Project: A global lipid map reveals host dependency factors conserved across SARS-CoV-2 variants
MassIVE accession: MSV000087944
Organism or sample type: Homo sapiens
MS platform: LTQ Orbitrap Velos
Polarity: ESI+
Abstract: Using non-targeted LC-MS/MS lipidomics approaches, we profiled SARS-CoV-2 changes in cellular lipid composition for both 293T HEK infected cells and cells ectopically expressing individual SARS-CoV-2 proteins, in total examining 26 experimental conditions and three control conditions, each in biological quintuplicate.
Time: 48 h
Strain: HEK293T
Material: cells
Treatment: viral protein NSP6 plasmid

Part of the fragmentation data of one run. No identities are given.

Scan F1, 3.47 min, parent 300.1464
284.199/0.050 283.195/1.000 271.193/0.156 265.173/0.042 243.170/0.055 238.299/0.044 229.240/0.122 209.172/0.063 198.148/0.046 145.187/0.051 135.166/0.109

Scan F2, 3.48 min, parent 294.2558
277.220/1.000 276.251/0.329 258.281/0.134 248.983/0.041 238.240/0.068 236.987/0.071 235.281/0.043 221.237/0.315 209.210/0.070 208.244/0.067 207.256/0.197 161.173/0.095

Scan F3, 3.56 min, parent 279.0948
261.327/0.240 258.263/0.065 243.194/0.106 223.233/0.101 221.238/0.086 217.151/0.201 205.160/0.549 195.217/1.000 177.134/0.557 175.996/0.049 173.202/0.503 149.051/0.091 145.179/0.044 133.080/0.205 121.164/0.046 95.120/0.075

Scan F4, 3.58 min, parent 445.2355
436.798/0.046 429.962/0.050 428.895/1.000 387.144/0.076 385.168/0.047 364.102/0.079 363.031/0.220 359.347/0.042 341.230/0.129 298.987/0.041 157.026/0.047

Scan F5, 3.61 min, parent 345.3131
345.313/0.452 284.260/1.000 262.982/0.116 104.993/0.098

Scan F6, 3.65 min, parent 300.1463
283.224/1.000 271.293/0.069 256.265/0.122 255.186/0.361 254.296/0.316 239.207/0.147 225.150/0.432 210.253/0.240 206.759/0.080 129.155/0.055 123.095/0.432 120.995/0.248 109.148/0.195

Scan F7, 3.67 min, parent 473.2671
456.394/1.000 455.267/0.256 435.933/0.044 430.380/0.095 429.089/0.243 415.316/0.368 412.378/0.060 399.385/0.246 395.429/0.083 391.342/0.157 385.346/0.096 383.334/0.108 381.383/0.083 371.300/0.143 357.265/0.126 355.810/0.080 336.365/0.090 315.310/0.116 305.089/0.064 281.303/0.082 277.272/0.107 250.248/0.145 214.996/0.068 209.255/0.061

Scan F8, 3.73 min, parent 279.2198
235.146/0.090 217.098/0.089 195.092/1.000 177.135/0.273 173.147/0.424 133.012/0.283 129.113/0.041 89.010/0.417 85.114/0.057

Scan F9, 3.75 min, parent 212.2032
194.089/0.094 180.044/0.231 179.196/0.685 169.985/0.412 152.196/1.000 124.070/0.119 88.025/0.046 86.093/0.879

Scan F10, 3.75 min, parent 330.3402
330.338/1.000 323.288/0.011 285.266/0.010 280.180/0.010 253.136/0.010 213.989/0.010 190.980/0.012 186.059/0.012 181.211/0.010 145.105/0.013 104.993/0.012

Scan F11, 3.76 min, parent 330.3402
313.277/0.564 298.130/0.225 295.247/0.234 294.228/0.327 286.323/0.415 284.321/1.000 271.068/0.124 254.064/0.109 253.158/0.354 250.982/0.134 249.807/0.319 248.179/0.069 247.103/0.307 228.239/0.113 145.860/0.058 77.016/0.097

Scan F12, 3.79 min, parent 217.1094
217.107/1.000 199.097/0.029 173.081/0.266 155.071/0.246 111.141/0.021 111.044/0.081

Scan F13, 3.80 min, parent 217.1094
199.210/1.000 176.042/0.047 173.098/0.985 155.126/0.719 143.080/0.168 111.098/0.129 55.083/0.110

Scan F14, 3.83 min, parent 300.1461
283.274/1.000 282.295/0.358 252.113/0.063 246.211/0.114 241.226/0.223 203.177/0.097 160.118/0.116 124.074/0.100 109.106/0.063

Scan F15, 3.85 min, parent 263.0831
263.083/1.000 160.194/0.008 104.993/0.112

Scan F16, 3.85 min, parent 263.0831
245.221/1.000 205.090/0.108 180.227/0.226 165.059/0.410 163.149/0.313 137.175/0.120 105.057/0.480

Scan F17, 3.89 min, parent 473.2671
458.280/0.263 456.445/0.829 455.238/0.861 437.402/0.048 431.411/0.316 429.226/0.232 421.438/0.118 415.261/1.000 413.438/0.456 412.703/0.160 399.486/0.182 391.224/0.757 389.357/0.294 383.118/0.118 363.276/0.058 355.278/0.244 351.193/0.135 346.988/0.228 327.307/0.057 324.356/0.050 315.322/0.091 253.196/0.243 241.022/0.103 229.209/0.115 209.221/0.243 128.982/0.078

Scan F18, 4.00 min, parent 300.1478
300.146/1.000 282.282/0.008 257.753/0.008 256.322/0.007 245.816/0.007 211.008/0.008 187.023/0.007 171.063/0.008 138.853/0.006 115.917/0.006

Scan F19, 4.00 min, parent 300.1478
283.221/0.513 282.350/1.000 273.300/0.119 268.308/0.413 254.293/0.209 242.252/0.058 238.228/0.159 228.194/0.050 227.159/0.070 226.204/0.165 225.064/0.173 215.007/0.069 200.088/0.101 199.180/0.135 193.095/0.043 153.109/0.127

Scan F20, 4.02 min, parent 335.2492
335.249/0.261 299.273/0.077 274.195/1.000 238.218/0.946

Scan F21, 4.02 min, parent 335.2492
299.320/0.187 274.240/1.000 238.300/0.119

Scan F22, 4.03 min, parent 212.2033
194.210/0.623 179.173/0.786 171.067/0.055 152.105/0.098 142.104/0.054 140.185/0.474 138.139/0.207 136.180/1.000 128.103/0.097 126.101/0.406 100.056/0.086

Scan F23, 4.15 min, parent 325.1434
308.025/0.146 307.147/0.425 293.209/0.138 289.307/0.229 280.844/0.135 279.344/0.385 278.278/0.042 267.157/0.272 251.303/0.491 243.100/0.044 239.222/0.093 214.262/0.042 191.183/0.078 185.118/0.123 178.111/0.095 153.094/0.042 143.002/1.000 141.106/0.074 135.026/0.095 117.037/0.051 97.122/0.052 95.091/0.151

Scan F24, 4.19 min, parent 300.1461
300.146/1.000 294.306/0.010 250.281/0.011 238.924/0.010 229.209/0.010 213.960/0.009 192.139/0.010 164.175/0.010 163.144/0.010 153.971/0.009 133.843/0.010 132.174/0.009 109.117/0.011 101.977/0.010 100.002/0.016 97.969/0.010

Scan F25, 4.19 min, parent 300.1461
283.290/0.559 282.261/1.000 281.334/0.222 268.309/0.089 254.906/0.162 239.282/0.042 238.266/0.328 190.228/0.192 158.116/0.044 124.070/0.066

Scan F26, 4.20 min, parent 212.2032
194.211/0.445 170.068/0.334 168.181/0.350 152.113/0.047 140.105/0.408 138.057/0.168 136.180/0.078 126.098/0.140 112.046/0.138 95.124/0.088 86.070/1.000

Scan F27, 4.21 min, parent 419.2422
401.721/0.246 400.443/0.058 387.285/0.168 383.381/0.159 378.035/0.398 373.319/0.070 362.322/0.079 361.262/0.169 359.239/0.248 358.351/0.115 345.170/0.341 343.166/0.131 319.251/0.221 307.311/0.104 303.117/0.199 293.227/1.000 275.096/0.866 265.303/0.079 263.171/0.222 255.201/0.196 249.125/0.130 247.260/0.065 243.070/0.093 233.251/0.262 227.182/0.133 218.988/0.062 199.004/0.120 183.073/0.110 148.997/0.209 137.098/0.043

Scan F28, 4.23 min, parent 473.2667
458.852/0.118 456.356/0.537 455.396/0.337 439.435/0.122 437.521/0.109 432.078/0.167 431.195/0.144 415.190/1.000 413.151/0.391 412.197/0.209 391.121/0.361 388.056/0.311 376.290/0.081 372.267/0.204 367.203/0.268 357.111/0.445 355.377/0.312 330.972/0.133 252.279/0.056 241.060/0.227 197.063/0.085 193.202/0.076 164.933/0.164 164.143/0.124

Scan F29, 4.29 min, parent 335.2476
335.248/0.200 299.272/0.101 274.194/1.000 238.218/0.807

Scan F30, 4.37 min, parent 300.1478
300.146/1.000 296.914/0.009 238.287/0.010 200.874/0.009 191.095/0.009 176.853/0.010 175.180/0.008 116.028/0.009

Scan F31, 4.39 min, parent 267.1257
250.155/0.098 249.298/1.000 239.182/0.205 235.105/0.070 211.207/0.670 209.107/0.102 203.121/0.188 201.098/0.063 193.156/0.052 129.164/0.181 123.131/0.047 109.149/0.042 107.069/0.041 101.042/0.224 83.114/0.102 71.019/0.069

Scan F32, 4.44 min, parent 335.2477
335.247/0.188 299.271/0.065 274.195/1.000 238.218/0.436

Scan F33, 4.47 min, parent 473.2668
464.926/0.197 456.237/0.891 455.205/0.528 444.907/0.075 438.434/0.245 429.393/0.193 419.037/0.076 415.277/0.158 413.069/1.000 409.211/0.373 405.308/0.137 401.253/0.241 389.162/0.304 385.279/0.368 379.292/0.188 375.161/0.100 371.130/0.093 369.120/0.092 357.256/0.696 355.000/0.140 344.989/0.363 343.260/0.199 341.277/0.163 333.027/0.227 329.218/0.292 312.249/0.193 306.885/0.125 303.105/0.198 276.856/0.165 259.090/0.152 244.826/0.264 243.250/0.118 240.941/0.191 199.143/0.195 197.141/0.185 165.174/0.094

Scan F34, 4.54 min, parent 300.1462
300.146/1.000 282.241/0.013 239.249/0.021 192.934/0.007 185.020/0.006 114.099/0.006 95.131/0.007 94.004/0.007

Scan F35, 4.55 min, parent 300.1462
283.303/0.798 273.155/0.154 254.257/0.270 244.059/0.085 238.302/1.000 237.269/0.063 226.285/0.099 208.196/0.050 184.239/0.304 183.191/0.085 180.177/0.108 130.153/0.050 111.086/0.055 90.069/0.254

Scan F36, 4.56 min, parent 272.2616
255.900/0.542 255.174/0.086 240.248/0.300 191.039/0.126 144.163/0.213 133.087/0.164 104.112/1.000 82.086/0.150

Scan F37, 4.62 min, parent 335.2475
335.248/0.133 299.271/0.053 274.194/1.000 238.218/0.183

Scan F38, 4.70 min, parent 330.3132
301.322/0.045 298.951/0.081 287.056/0.060 284.309/0.172 272.332/1.000 269.718/0.108 269.059/0.058 268.214/0.056 259.138/0.061 254.077/0.060 238.262/0.044 214.252/0.121

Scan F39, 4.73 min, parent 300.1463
300.146/1.000 294.153/0.007 162.973/0.007 112.915/0.007 104.980/0.008

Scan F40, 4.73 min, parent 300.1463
283.282/0.510 282.312/1.000 269.701/0.147 230.251/0.075 106.062/0.050 83.074/0.050
